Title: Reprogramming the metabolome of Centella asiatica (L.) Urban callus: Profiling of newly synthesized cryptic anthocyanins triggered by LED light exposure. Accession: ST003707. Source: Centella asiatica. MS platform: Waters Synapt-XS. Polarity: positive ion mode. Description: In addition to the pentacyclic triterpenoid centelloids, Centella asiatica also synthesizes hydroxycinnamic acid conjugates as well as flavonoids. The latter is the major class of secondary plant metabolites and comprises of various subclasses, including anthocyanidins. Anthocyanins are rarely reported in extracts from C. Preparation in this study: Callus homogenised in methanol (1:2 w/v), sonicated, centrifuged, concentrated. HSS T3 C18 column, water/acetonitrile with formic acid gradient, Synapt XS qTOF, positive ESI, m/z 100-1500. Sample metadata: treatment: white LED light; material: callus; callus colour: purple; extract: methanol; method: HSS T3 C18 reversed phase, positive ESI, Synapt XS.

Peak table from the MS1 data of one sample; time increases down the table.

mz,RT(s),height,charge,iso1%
502.194,353,9.7e2,1,29
195.131,355,9.2e2,1,19
408.166,358,9.5e3,1,17
229.139,359,1.3e3,-,-
237.145,361,6.7e2,-,-
357.190,361,9.4e2,-,-
321.147,361,5.1e3,-,-
377.120,361,7.4e2,-,-
362.146,362,1.2e3,-,-
339.158,362,9.1e2,-,-
249.084,362,6.8e2,-,-
356.187,362,5.6e3,-,-
322.150,362,8.0e2,1,23
231.071,362,1.8e3,1,12
303.135,363,9.7e3,1,13
361.143,363,8.7e3,-,-
261.167,364,1.4e3,-,-
298.124,365,2.0e3,1,19
502.243,366,7.0e2,1,26
375.160,374,1.6e3,1,12
353.176,375,1.6e3,-,-
394.171,376,2.2e3,-,-
399.125,376,1.2e3,-,-
413.174,379,7.4e2,-,-
431.188,379,6.5e2,1,32
190.067,380,7.1e2,-,-
406.172,382,7.9e2,1,15
326.172,382,6.6e2,-,-
502.241,386,1.3e3,1,25
217.117,390,2.1e3,1,16
229.139,391,9.6e2,-,-
426.241,392,6.2e2,-,-
350.203,394,1.1e3,1,24
295.155,395,1.4e3,-,-
195.131,395,1.3e3,1,13
213.143,395,6.7e2,-,-
261.147,400,4.1e3,1,18
231.070,404,8.0e2,-,-
331.130,404,2.3e3,-,-
326.174,405,2.8e3,1,14
